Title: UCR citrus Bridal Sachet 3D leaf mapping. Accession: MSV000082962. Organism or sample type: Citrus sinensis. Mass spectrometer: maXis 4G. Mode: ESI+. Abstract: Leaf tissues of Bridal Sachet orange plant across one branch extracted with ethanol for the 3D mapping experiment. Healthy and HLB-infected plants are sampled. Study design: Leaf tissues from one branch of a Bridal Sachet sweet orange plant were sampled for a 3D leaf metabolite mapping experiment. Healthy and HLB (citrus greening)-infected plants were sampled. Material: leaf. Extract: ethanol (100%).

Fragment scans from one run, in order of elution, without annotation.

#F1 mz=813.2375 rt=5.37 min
above 30% of base peak | 407.243 425.124 426.125
5-30% | 395.076 408.251 409.247 410.090 411.104 412.108 427.126

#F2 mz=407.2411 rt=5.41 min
above 30% of base peak | 407.240
5-30% | 405.143 405.213 405.262
below 5% | 159.083 263.101 337.164 340.163 349.169 398.697

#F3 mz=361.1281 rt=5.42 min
above 30% of base peak | 191.071 197.043 361.131
5-30% | 154.026 155.024 164.081 182.023 198.047 243.941 267.278

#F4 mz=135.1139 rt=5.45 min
above 30% of base peak | 93.066 135.115
5-30% | 79.051 107.081 108.082

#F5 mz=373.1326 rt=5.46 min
above 30% of base peak | 371.240
5-30% | 149.104 236.960 300.103 317.065 327.080 343.094 354.069 357.095 358.092

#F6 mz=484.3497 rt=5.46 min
above 30% of base peak | 101.056 467.327
5-30% | 175.118 236.971 245.117 337.138 396.111 441.178 442.103 468.302

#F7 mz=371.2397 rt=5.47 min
above 30% of base peak | 371.241
5-30% | 86.056 237.042 242.991 245.991 311.146 314.933 317.117 338.899 340.142

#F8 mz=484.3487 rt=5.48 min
above 30% of base peak | 101.055
5-30% | 117.089 159.102 275.201 279.170 283.022 325.041 341.106 403.840 467.321

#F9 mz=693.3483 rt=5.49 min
above 30% of base peak | 693.347
5-30% | 147.119 247.120 269.177 374.121 409.216 455.133 465.219 469.203 540.857

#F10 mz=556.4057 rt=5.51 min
above 30% of base peak | 117.087 175.129 556.405
5-30% | 231.162 237.110 255.154 291.211 517.200 535.116 554.310

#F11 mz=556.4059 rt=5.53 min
above 30% of base peak | 115.071 117.089 556.408
5-30% | 99.076 118.092 175.133 233.169 517.190 539.364 553.291

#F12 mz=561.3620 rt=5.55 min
above 30% of base peak | 561.361
below 5% | 89.056 175.132 236.101 272.162 274.164 521.162 558.412 559.310 559.405

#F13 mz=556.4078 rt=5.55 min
above 30% of base peak | 117.084 175.138 539.388 556.406
5-30% | 188.014 231.048 233.182 311.050 481.098 541.385

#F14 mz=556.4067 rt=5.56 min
above 30% of base peak | 115.068 175.132 517.192 556.403
5-30% | 117.087 233.172 291.211 347.254 401.220 553.295

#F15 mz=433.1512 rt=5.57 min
above 30% of base peak | 403.106 433.155
5-30% | 132.090 216.077 272.064 350.029 352.079 373.053 377.178 388.077

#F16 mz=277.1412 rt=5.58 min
above 30% of base peak | 277.144
5-30% | 136.925 159.065 206.012 232.879 246.248 250.060 257.018 258.099 275.161

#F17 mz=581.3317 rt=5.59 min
above 30% of base peak | 581.328
5-30% | 225.045 233.183 272.165 297.163 325.208 381.050 487.272 526.529 573.148

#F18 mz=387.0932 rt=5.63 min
above 30% of base peak | 315.084 331.086 359.077 387.098
5-30% | 307.237 313.075 343.084 356.086 356.129 373.085

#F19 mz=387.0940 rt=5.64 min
above 30% of base peak | 95.051 221.975 227.058 270.174 283.054 286.035 331.074 356.085 374.101 375.096

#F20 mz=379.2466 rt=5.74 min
above 30% of base peak | 379.244
5-30% | 135.097 203.049 222.902 254.081 321.111 340.138 341.176 357.130 359.068

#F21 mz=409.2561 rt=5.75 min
above 30% of base peak | 409.260
5-30% | 117.089 180.967 183.066 199.060 232.960 254.193 350.032 396.807 407.205

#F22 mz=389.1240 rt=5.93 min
above 30% of base peak | 389.126
5-30% | 328.099 331.081 356.104 359.076 374.097
below 5% | 300.065 321.151 325.060 371.230

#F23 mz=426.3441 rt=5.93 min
above 30% of base peak | 117.086 175.130 233.179 329.069 330.073 331.074 409.318
5-30% | 301.072 329.049 426.349

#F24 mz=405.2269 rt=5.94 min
above 30% of base peak | 405.223
5-30% | 332.050 347.070 357.065 375.070 390.095 403.138
below 5% | 317.026 373.086 376.073

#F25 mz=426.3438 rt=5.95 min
above 30% of base peak | 117.088 175.130 329.067 330.072 409.319
5-30% | 177.146 301.072 331.078 410.294 426.346

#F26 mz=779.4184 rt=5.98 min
above 30% of base peak | 779.418
5-30% | 469.205 777.392
below 5% | 411.228 434.710 446.245 470.214 481.315 551.285 777.467

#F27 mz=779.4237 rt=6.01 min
above 30% of base peak | 777.405 779.423
5-30% | 121.101 333.070 392.161 406.205 441.170 469.213 489.525 554.330

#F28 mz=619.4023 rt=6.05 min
above 30% of base peak | 619.401
below 5% | 221.138 246.900 339.106 531.100 584.426 610.774 613.622 615.428 617.395

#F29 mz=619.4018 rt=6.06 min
above 30% of base peak | 619.400
below 5% | 324.906 398.443 477.291 481.067 545.216 575.223 603.408 616.456 617.391

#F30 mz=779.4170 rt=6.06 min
above 30% of base peak | 779.420
5-30% | 391.202 469.208 535.285 562.390 777.400
below 5% | 209.115 472.212 551.265 558.928
